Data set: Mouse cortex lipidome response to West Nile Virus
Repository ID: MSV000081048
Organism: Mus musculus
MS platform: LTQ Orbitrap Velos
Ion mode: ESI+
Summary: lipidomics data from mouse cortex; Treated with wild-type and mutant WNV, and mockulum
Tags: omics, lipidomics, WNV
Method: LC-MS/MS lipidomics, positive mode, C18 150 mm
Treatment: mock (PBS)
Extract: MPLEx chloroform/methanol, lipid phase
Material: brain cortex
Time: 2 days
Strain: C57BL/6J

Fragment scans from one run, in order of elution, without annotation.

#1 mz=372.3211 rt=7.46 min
327.0076 = 100%; 356.0189 = 49%; 309.1214 = 33%; 260.1425 = 33%; 259.2500 = 26%; 355.1937 = 22%; 334.1926 = 22%; 354.2309 = 19%; 129.0148 = 11%; 242.1193 = 11%

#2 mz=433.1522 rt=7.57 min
320.8793 = 100%; 322.8926 = 68%; 377.0270 = 65%; 279.0441 = 22%; 415.1799 = 20%; 318.9112 = 11%; 335.1946 = 9%; 244.9706 = 9%; 210.9299 = 7%; 208.9147 = 7%

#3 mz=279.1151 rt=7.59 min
263.1883 = 100%; 245.2569 = 20%; 137.1232 = 13%; 244.1881 = 13%; 261.2164 = 12%; 167.1415 = 8%; 205.2044 = 7%; 175.1115 = 6%; 130.0828 = 5%; 148.0328 = 5%

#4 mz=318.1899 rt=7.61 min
301.1118 = 100%; 273.2514 = 30%; 300.2305 = 21%; 113.0129 = 21%; 209.0195 = 16%; 255.2103 = 15%; 183.1713 = 8%; 206.1352 = 8%; 286.2615 = 7%; 233.0164 = 7%

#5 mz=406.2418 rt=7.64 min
343.2819 = 100%; 361.2117 = 79%; 388.2586 = 36%; 389.2075 = 27%; 276.1816 = 18%; 323.2359 = 16%; 406.2380 = 12%; 370.1325 = 5%; 187.1186 = 5%; 360.0643 = 4%

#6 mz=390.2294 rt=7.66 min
373.2090 = 100%; 307.1401 = 62%; 372.2022 = 10%; 345.2280 = 9%; 187.1254 = 9%; 185.1810 = 5%; 251.2444 = 4%; 206.1334 = 3%; 354.3059 = 3%; 358.2421 = 3%

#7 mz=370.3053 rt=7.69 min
334.2346 = 100%; 328.0800 = 19%; 220.1290 = 6%; 316.2279 = 6%; 208.1286 = 5%; 322.9446 = 4%; 370.3089 = 4%; 139.8327 = 3%; 171.2002 = 3%; 314.9420 = 3%

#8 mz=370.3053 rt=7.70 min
334.2608 = 100%; 325.1115 = 37%; 352.2082 = 23%; 307.2201 = 12%; 312.1766 = 10%; 353.1503 = 8%; 294.2324 = 6%; 328.1089 = 6%; 335.1875 = 5%; 316.2223 = 5%

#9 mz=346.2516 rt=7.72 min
301.1258 = 100%; 112.9855 = 53%; 328.2593 = 51%; 292.2430 = 33%; 329.1886 = 28%; 199.9953 = 23%; 327.3187 = 12%; 311.2379 = 12%; 264.0590 = 10%; 272.1812 = 7%

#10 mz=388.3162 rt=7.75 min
343.1037 = 100%; 296.2094 = 48%; 278.1536 = 36%; 325.1795 = 19%; 370.1550 = 14%; 371.1593 = 12%; 352.1275 = 9%; 163.0529 = 9%; 294.2275 = 6%; 312.2388 = 4%

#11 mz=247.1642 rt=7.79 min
129.9834 = 100%; 229.0463 = 59%; 177.0539 = 37%; 211.0921 = 12%; 201.0708 = 9%; 203.0980 = 8%; 135.1216 = 8%; 105.0785 = 7%; 173.1225 = 7%; 219.2245 = 6%

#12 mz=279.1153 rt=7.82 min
261.2461 = 100%; 262.2207 = 54%; 243.2900 = 29%; 205.0941 = 20%; 244.2785 = 13%; 163.1043 = 11%; 149.0399 = 10%; 208.0827 = 9%; 116.0777 = 9%; 135.1552 = 8%

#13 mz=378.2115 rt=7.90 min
360.2404 = 100%; 333.1055 = 72%; 249.1829 = 37%; 333.9936 = 22%; 251.1021 = 22%; 361.2312 = 19%; 224.0872 = 19%; 206.1963 = 12%; 290.0933 = 11%; 250.1100 = 10%

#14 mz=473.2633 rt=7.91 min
473.2690 = 100%; 361.1539 = 52%; 221.1089 = 22%; 222.1131 = 21%; 455.2481 = 21%; 233.0841 = 21%; 360.1476 = 20%; 344.1482 = 11%; 362.1471 = 11%; 128.9537 = 9%

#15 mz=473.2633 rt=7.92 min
455.1730 = 100%; 456.0707 = 49%; 415.1035 = 25%; 437.2306 = 16%; 410.0919 = 12%; 428.2821 = 11%; 362.0919 = 9%; 429.0884 = 8%; 235.0177 = 8%; 427.3661 = 8%

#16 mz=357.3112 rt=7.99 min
312.2108 = 100%; 294.2460 = 30%; 339.2289 = 29%; 172.0881 = 21%; 245.1122 = 15%; 212.1716 = 11%; 214.0908 = 8%; 196.0443 = 8%; 276.1560 = 7%; 311.3340 = 6%

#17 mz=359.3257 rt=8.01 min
314.1882 = 100%; 296.1866 = 37%; 341.2292 = 25%; 342.1516 = 17%; 210.0711 = 13%; 294.2140 = 12%; 278.2361 = 12%; 240.1666 = 10%; 185.1066 = 5%; 311.2727 = 4%

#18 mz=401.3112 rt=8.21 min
383.3326 = 100%; 365.3190 = 32%; 355.4028 = 19%; 384.1944 = 18%; 236.0671 = 17%; 341.0293 = 14%; 253.2543 = 11%; 359.2301 = 11%; 338.4179 = 10%; 343.7314 = 8%

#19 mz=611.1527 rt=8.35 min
555.1096 = 100%; 356.1302 = 60%; 355.0322 = 31%; 578.2722 = 4%; 371.9461 = 4%; 553.2837 = 3%; 594.3406 = 3%; 593.5277 = 3%; 426.4042 = 3%; 499.0047 = 2%

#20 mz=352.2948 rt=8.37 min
334.1755 = 100%; 128.9535 = 21%; 316.1635 = 12%; 282.1617 = 9%; 270.2419 = 9%; 180.0987 = 7%; 159.0660 = 7%; 324.8518 = 5%; 194.1152 = 5%; 97.0647 = 5%

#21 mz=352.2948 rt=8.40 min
334.1577 = 100%; 335.2007 = 14%; 289.1427 = 7%; 292.1461 = 6%; 282.2231 = 4%; 299.2110 = 4%; 317.1924 = 4%; 219.9101 = 4%; 316.3521 = 4%; 122.1456 = 3%

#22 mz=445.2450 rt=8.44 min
427.2304 = 100%; 429.1522 = 71%; 400.3486 = 26%; 307.2504 = 18%; 413.2234 = 17%; 206.0618 = 15%; 428.3250 = 12%; 359.8993 = 9%; 289.2324 = 7%; 382.3109 = 7%

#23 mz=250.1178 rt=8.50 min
169.9854 = 100%; 206.0707 = 100%; 231.9663 = 100%; 233.1088 = 63%; 135.1228 = 32%; 215.1682 = 24%; 208.0882 = 22%; 223.0366 = 18%; 121.0951 = 16%; 150.9341 = 16%

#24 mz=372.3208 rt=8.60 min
327.1396 = 100%; 356.0568 = 81%; 334.2393 = 51%; 260.1988 = 50%; 259.2395 = 38%; 309.2791 = 35%; 354.2340 = 34%; 355.2175 = 33%; 336.3244 = 24%; 242.2584 = 18%

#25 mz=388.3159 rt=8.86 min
332.1331 = 100%; 331.1297 = 26%; 175.0148 = 4%; 276.0707 = 4%; 275.0674 = 3%; 232.0809 = 3%; 231.0775 = 2%; 176.0182 = 2%

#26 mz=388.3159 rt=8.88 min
332.1099 = 100%; 331.1227 = 27%; 343.2127 = 17%; 278.1754 = 3%

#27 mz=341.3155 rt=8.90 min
323.1390 = 100%; 258.1146 = 49%; 285.2184 = 28%; 324.1270 = 18%; 309.3646 = 18%; 267.2893 = 16%; 299.0993 = 15%; 278.2076 = 14%; 215.1547 = 13%; 296.1789 = 13%

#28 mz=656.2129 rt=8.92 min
638.2383 = 100%; 612.0850 = 95%; 611.2269 = 65%; 581.9105 = 50%; 620.4128 = 45%; 429.2623 = 38%; 203.1785 = 38%; 639.4008 = 38%; 571.0266 = 37%; 596.2632 = 36%

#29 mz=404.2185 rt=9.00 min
321.1719 = 100%; 387.2184 = 51%; 206.0723 = 23%; 386.1448 = 10%; 370.1928 = 9%; 265.2266 = 7%; 128.9533 = 6%; 140.0263 = 6%; 182.1535 = 5%; 170.0962 = 5%

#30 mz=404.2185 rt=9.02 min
387.2909 = 100%; 321.1024 = 32%; 386.1231 = 22%; 206.0161 = 8%; 201.1864 = 8%; 359.9199 = 7%; 360.9554 = 7%; 346.0389 = 4%; 139.9346 = 4%; 359.1090 = 4%
